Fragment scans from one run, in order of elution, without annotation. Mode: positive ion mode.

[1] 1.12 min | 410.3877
strong (>30%): 162.0854 190.0627 283.1323
medium (5-30%): 134.0929 163.0665 284.1340 289.0245
weak (<5%): 190.9914 289.1625 391.1589

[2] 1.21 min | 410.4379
strong (>30%): 162.0634 190.0474 283.1405
medium (5-30%): 134.1107 163.0638 191.0601 284.1607 289.0609
weak (<5%): 379.2178

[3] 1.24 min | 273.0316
strong (>30%): 144.0800 255.0932 256.0861
medium (5-30%): 143.0738 177.0813 203.0060 221.0222 229.0738 231.0129 245.1057 253.0175
weak (<5%): 189.0206 211.0818 227.8326 228.7580 235.1838 244.0936

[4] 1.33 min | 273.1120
strong (>30%): 144.0793 256.0895
medium (5-30%): 177.0957 203.0883 221.0699 253.1084 255.1101
weak (<5%): 145.0526 161.0670 226.9548 228.0275 228.9666 231.0744 245.0475

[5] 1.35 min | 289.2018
strong (>30%): 134.0986 261.1484 271.1424
medium (5-30%): 141.1561 155.8031 159.0025 175.1030 177.0250 198.0751 202.0879 230.0457 230.2759 254.9477 262.1921 264.8348 269.0765 270.1605 272.0383
weak (<5%): 131.9906 140.9465 171.1470 196.9363 225.1724 257.1189 258.9650

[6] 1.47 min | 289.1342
strong (>30%): 134.1056 261.1083
medium (5-30%): 100.0832 159.0073 177.0881 180.0841 198.0844 202.0844 217.0152 230.1159 231.0841 243.0559 247.8273 268.8569 270.0757 271.1730
weak (<5%): 106.0218 142.0375 203.0383 211.0533 218.2437 227.1667 243.2783 245.0404 253.0220 255.0628 265.7800

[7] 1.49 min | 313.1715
strong (>30%): 109.1310 123.1380 151.1036 237.1236 248.9491 249.9916 253.9695 257.2193 265.0242 279.9092 290.8101 293.0181 293.1881 293.8622 294.0477 295.1881 295.8525 296.2138
medium (5-30%): 165.1142 209.0216 215.0699 253.0770 266.0937 268.2116 275.8974 276.9017 281.0104 297.0629

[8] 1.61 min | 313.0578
strong (>30%): 103.0558 109.1287 111.1058 123.0793 161.1001 167.0220 170.1832 191.0580 191.2428 195.1457 207.9593 213.1128 219.2106 239.2387 243.0531 247.9594 251.1806 252.0548 253.1346 257.1931 266.9813 268.7110 277.2407 293.0475 293.8572 294.9669 295.2690 297.0260

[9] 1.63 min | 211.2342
strong (>30%): 119.1103 133.0900 147.1777 150.1336 150.8052 181.8541 183.0313 191.1279 191.9089 193.0475
medium (5-30%): 100.1135 109.1159 113.0843 145.8871 149.0530 151.0405 165.1192 169.1153 175.0529 181.0175

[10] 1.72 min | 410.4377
strong (>30%): 162.1107 190.0472 283.1514
medium (5-30%): 134.1194 191.0994 284.1666 289.0859
weak (<5%): 163.0715 290.0272

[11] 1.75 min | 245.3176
strong (>30%): 120.1362 215.0291 217.1230 226.0009 227.0747
medium (5-30%): 114.9892 116.0692 144.0577 147.1203 152.0844 156.9772 159.0216 161.1471 173.0384 183.8655 185.0597 187.1987 189.0616 189.2131 199.1201 202.9511 203.8343 213.8054 216.0512 221.8380 224.9528 228.1155 229.2791

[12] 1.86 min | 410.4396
strong (>30%): 162.1122 190.0388 283.1500
medium (5-30%): 134.0663 191.0394 284.1208 289.0612
weak (<5%): 163.1199 290.0659

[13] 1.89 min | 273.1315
strong (>30%): 144.0421 255.1181 256.0529
medium (5-30%): 143.0705 177.0904 203.0446
weak (<5%): 145.0562 161.0389 215.1183 221.0823 231.1801 235.0822 243.0578 245.1232 253.1687 254.2005

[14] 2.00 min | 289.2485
strong (>30%): 134.1197 261.1448 271.0916
medium (5-30%): 100.1280 177.0388 187.0178 198.0534 199.1143 228.8628 230.0719 248.9130 253.0675 258.1255 259.9281 270.0468
weak (<5%): 105.0542 118.1280 142.0203 165.0218 191.1078 201.9269 202.2035 213.0371 225.1528 227.0754 246.9410 265.2418 284.8352

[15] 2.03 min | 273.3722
strong (>30%): 144.0712 255.1270 256.0898
medium (5-30%): 143.0700 145.0634 203.0417 231.0418
weak (<5%): 161.2112 177.0194 187.0544 188.2063 227.0695 245.0706 257.0153

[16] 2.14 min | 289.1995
strong (>30%): 134.0934 261.1536 271.0742
medium (5-30%): 141.0511 177.0582 198.1314 202.1044 203.1419 227.0329 230.0830 247.0110 258.0764 259.1374 268.9917 270.0600 271.9578 273.0746
weak (<5%): 175.0794 231.9906 244.9109 254.9919 264.9406 285.2739 285.8340

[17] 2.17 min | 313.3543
strong (>30%): 109.1087 172.1677 239.1749 252.9471 253.1817 257.2809 293.9432 294.9848 296.0851 297.0893 297.9905 298.9962
medium (5-30%): 111.0750 125.0532 212.9594 224.8311 232.1783 248.8027 251.8338 254.0758 258.1158 269.1429 270.8343 272.9276 288.0433 290.9758 297.2758 311.8081

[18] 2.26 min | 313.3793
strong (>30%): 109.1393 122.9889 163.1050 175.0663 183.0761 184.0429 217.1158 221.1393 237.1683 239.1580 240.0809 249.0538 257.2656 259.8214 268.2408 271.2530 281.8969 293.1841 293.9225 295.0143 296.2819 297.0754
medium (5-30%): 166.0529 253.8896 261.1470 263.9592 276.0529 279.0217

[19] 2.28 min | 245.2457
strong (>30%): 120.0612 215.1630 217.0672
medium (5-30%): 130.0216 131.9906 147.0533 148.0345 157.0246 159.1058 161.0212 169.1155 171.0528 172.8969 175.9728 178.9943 183.0056 187.0840 201.1616 202.7939 203.8726 209.2398 211.0819 219.8026 223.8342 225.0102 226.1614 226.9035 241.8342

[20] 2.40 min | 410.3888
strong (>30%): 190.0841 283.1509
medium (5-30%): 134.1033 162.0699 191.0514 284.1478 289.0419
weak (<5%): 163.0856

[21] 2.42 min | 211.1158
strong (>30%): 149.0844 166.9905 183.1479 191.1225 191.9454 193.0112
medium (5-30%): 133.1041 137.9218 147.0186 155.1370 162.9594 176.9905 181.0219 193.1470
weak (<5%): 108.9573 138.1614 139.0521

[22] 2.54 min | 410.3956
strong (>30%): 190.0561 283.1733
medium (5-30%): 134.1382 162.0887 191.0331 284.1665 289.0629
weak (<5%): 163.1517

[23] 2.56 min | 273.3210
strong (>30%): 144.0624 255.1294 256.0695
medium (5-30%): 203.1313 221.0367 231.0553 245.1098
weak (<5%): 117.1048 137.0486 143.0473 145.1063 177.1118 189.1098 227.2290 254.1727

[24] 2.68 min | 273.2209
strong (>30%): 144.0693 256.0956
medium (5-30%): 177.0981 203.0791 221.0609 245.0879 253.1361 255.0852 257.1667
weak (<5%): 143.0541 161.0223 194.0531 201.9907 228.0249 231.0497 243.0619 250.8575 254.2433

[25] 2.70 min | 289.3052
strong (>30%): 261.1804
medium (5-30%): 134.0945 159.0557 177.1019 190.0462 198.0520 207.0667 230.1442 244.0290 253.1036 269.9803 271.1587
weak (<5%): 112.1152 121.0248 135.1183 142.1467 157.0271 159.9821 161.9114 199.0531 234.9593 243.1047 244.8703 245.1366 258.2719 260.1381 262.1679 285.9610

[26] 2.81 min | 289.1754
strong (>30%): 134.1363 261.1594 271.0942
medium (5-30%): 113.1469 142.1112 157.9967 177.0836 198.1257 202.1371 211.0138 213.0841 225.0152 229.1174 230.0840 242.9917 259.0796 260.7160 262.1483 266.8666 269.0500
weak (<5%): 127.1042 131.0084 146.0846 159.9997 241.9907 259.7720 260.0089 284.0221

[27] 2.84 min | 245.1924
strong (>30%): 120.1025 187.1861 204.1523 215.0630 217.0239 225.0613 225.9900 226.9746 228.0599
medium (5-30%): 102.1354 108.9276 121.1129 122.0843 132.9608 144.0659 157.0846 159.0019 161.1771 168.9476 199.1525 202.8365 203.0738 203.8911 209.1467 217.8341 219.9284 221.8562 226.1138

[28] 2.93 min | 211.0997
strong (>30%): 104.9907 127.0673 138.1044 149.1071 151.0283 175.0398 181.0212 183.1679 191.0275 191.9720 193.0213
medium (5-30%): 109.1204 111.0530 113.0838 133.0494 134.0837 137.0219 143.0213 146.8336 151.9585 163.2092 165.9591 176.9617 179.0486 192.1401 194.0675

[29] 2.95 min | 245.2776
strong (>30%): 120.0783 215.1019 217.0743
medium (5-30%): 120.9906 131.0842 139.1468 153.0444 158.1468 159.0408 159.9906 171.0530 173.0645 175.1473 177.1187 181.1160 189.0657 200.0846 201.1069 203.0505 203.9956 209.0233 216.0842 225.1413 226.1602 227.1116 243.2095
weak (<5%): 147.0045 228.0220

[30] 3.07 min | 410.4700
strong (>30%): 162.1005 190.0684 283.1846
medium (5-30%): 134.1251 191.0475 284.1388 289.0392 382.0616 383.0835
weak (<5%): 163.0835 379.2272 384.0465

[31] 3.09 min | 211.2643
strong (>30%): 109.0884 127.1285 151.0531 168.9906 183.0593 190.9856 191.9947 193.0237
medium (5-30%): 110.0530 113.9896 116.9874 125.0529 131.8965 138.0535 147.0431 147.9591 165.0532 165.8033 177.0219 181.9592 188.8345 189.9902 193.8332

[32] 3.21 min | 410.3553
strong (>30%): 162.1051 190.0472 283.1559
medium (5-30%): 134.1004 191.0714 284.1624 289.0764 290.0449 382.0313
weak (<5%): 379.1765 383.0302

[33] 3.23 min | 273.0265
strong (>30%): 144.0561 255.0615 256.0845
medium (5-30%): 140.1498 143.0215 161.0765 172.0817 203.0225 221.0133 229.0691 232.0061 245.1133 253.1053
weak (<5%): 129.0203 135.0215 153.1469 169.0791 177.0493 181.0537 189.0237 212.0887 228.1137 231.1453 241.1486 242.9915 244.0893 245.9906 253.9386

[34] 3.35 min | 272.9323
strong (>30%): 144.0524 255.1170 256.0787
medium (5-30%): 123.0544 140.1147 143.0368 161.0266 177.0490 203.0477 221.0728 228.1312 229.0901 231.0144 240.9752 245.1201 252.9977 253.9706
weak (<5%): 132.0842 175.0531 196.9604 201.0844 225.9539 227.1059 229.9483 235.2009 235.9389 237.0632 239.9599

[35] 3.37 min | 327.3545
strong (>30%): 133.0568 283.1493 295.0917 298.1398 310.1048 311.8748
medium (5-30%): 115.1150 126.0374 177.9907 179.0082 192.1468 202.8156 234.8656 239.0317 245.9904 263.8981 264.2154 264.9990 270.7718 280.8114 290.9449 291.1614 303.7406 304.1074 307.9899 309.0659 311.0478 324.8407

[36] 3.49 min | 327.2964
strong (>30%): 133.0758 177.1698 217.0963 227.9993 252.1375 269.8593 280.0053 281.0058 282.0497 282.8740 283.1746 297.9221 308.0984 311.0447 311.9286
medium (5-30%): 137.0842 161.0251 191.0534 230.9872 231.1698 246.0843 249.0557 254.1162 290.3376 293.0689 298.9816 300.0053 308.9694

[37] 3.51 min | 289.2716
strong (>30%): 261.1737
medium (5-30%): 100.1207 134.1452 177.1420 202.2064 230.1234 240.8379 256.1348 259.0906 261.9621 262.2074 269.0257 271.0804
weak (<5%): 211.0032 229.0529 242.9278 270.1584

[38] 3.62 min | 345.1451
strong (>30%): 313.0707
medium (5-30%): 169.0677 314.0779 327.1102

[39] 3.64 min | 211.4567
strong (>30%): 181.0462 182.0623
medium (5-30%): 101.0749 111.0211 133.0639 137.0847 145.0760 149.1521 153.1929 154.1780 162.9904 164.1468 165.1155 167.1444 179.1465 183.0891 191.1020 192.1460 192.9474 193.1219 194.9353

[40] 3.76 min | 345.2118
strong (>30%): 313.0645
medium (5-30%): 169.0662 314.0782 327.1280 328.0404

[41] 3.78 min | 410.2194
strong (>30%): 162.0703 190.0344 283.1349
medium (5-30%): 134.1441 284.1415 289.0915
weak (<5%): 163.0639 191.0410 365.0113 391.9289

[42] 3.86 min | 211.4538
strong (>30%): 181.0369 183.1622
medium (5-30%): 101.0276 127.0265 133.1153 147.0022 149.0874 150.1459 152.0846 154.0030 162.9934 165.0532 179.0218 180.0532 183.9905 191.0730 191.9536 192.1527 192.8702 194.1249 195.0527
weak (<5%): 110.9849 123.0825 163.1564 168.0504 187.2092 193.1633

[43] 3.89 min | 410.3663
strong (>30%): 190.0410 283.1601
medium (5-30%): 134.0844 162.0888 191.0397 284.1467 289.1013
weak (<5%): 163.1208 285.1530 379.1761 391.1202

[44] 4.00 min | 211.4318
strong (>30%): 138.0633 151.0433 153.0832 167.1390 181.0790 183.0596 191.0776 192.0288 193.1055
medium (5-30%): 123.0838 127.1163 133.0104 137.0842 139.0531 149.1349 163.0751 178.9594 191.7879

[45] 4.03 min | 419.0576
strong (>30%): 401.1205
medium (5-30%): 165.0569 256.0748 274.1010 292.1650 293.1327 366.0943 371.9689 373.1299 383.0183 391.2205 398.1123 400.0782 402.1339
weak (<5%): 357.1165 375.0974 378.1164 383.7747 390.1960 399.0938 399.8143 400.3660

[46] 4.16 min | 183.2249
strong (>30%): 141.8453 163.0786 164.0810 164.9716
medium (5-30%): 135.1423 136.8654 137.1245 140.0218 153.0550 158.9209 159.9595 162.8722 181.0822

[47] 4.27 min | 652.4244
strong (>30%): 244.0927 440.1796
medium (5-30%): 245.1502 409.1971 441.1647 633.9781
weak (<5%): 227.0135 381.1561 507.2009 558.3032 594.8352 601.2695 633.1117 635.6485

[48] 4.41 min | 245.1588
strong (>30%): 120.1178 217.1343
medium (5-30%): 185.0990 189.0961 191.2050 199.0634 200.0149 202.9644 221.0146 222.0556 225.0907 226.0981 234.0533
weak (<5%): 128.8656 138.0844 160.9592 173.0353 201.0952 201.8046 220.1156 227.0090 228.0481 242.1786

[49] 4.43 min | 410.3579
strong (>30%): 190.0451 283.1373
medium (5-30%): 134.0896 162.0950 191.0509 284.1469 289.0692 391.1394
weak (<5%): 163.0917 290.0388

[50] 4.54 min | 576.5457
strong (>30%): 251.0939 326.1563 461.2217
medium (5-30%): 183.1349 211.1166 223.1106 252.0654 327.1597 439.1512 462.2297 558.2783
weak (<5%): 178.1353 325.8168 392.0871 433.2817 434.2280

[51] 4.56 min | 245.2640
strong (>30%): 120.1172 215.0442 217.1644 226.1422 227.0578 228.0875
medium (5-30%): 131.9821 132.1588 144.1629 152.0221 154.0807 157.0407 160.9904 170.9436 172.9533 174.1782 184.0531 186.1130 186.8760 189.1155 198.9644 209.0845 212.0479 213.9596 221.0250 225.0062 242.9275 243.3065

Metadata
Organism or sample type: Fungi
Acquired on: amaZon X
Preparation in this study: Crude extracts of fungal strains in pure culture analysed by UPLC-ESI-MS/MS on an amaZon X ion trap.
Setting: root endosphere isolate
Material: crude extract of pure fungal culture
Method: UPLC-ESI-MS/MS, amaZon X
Dataset: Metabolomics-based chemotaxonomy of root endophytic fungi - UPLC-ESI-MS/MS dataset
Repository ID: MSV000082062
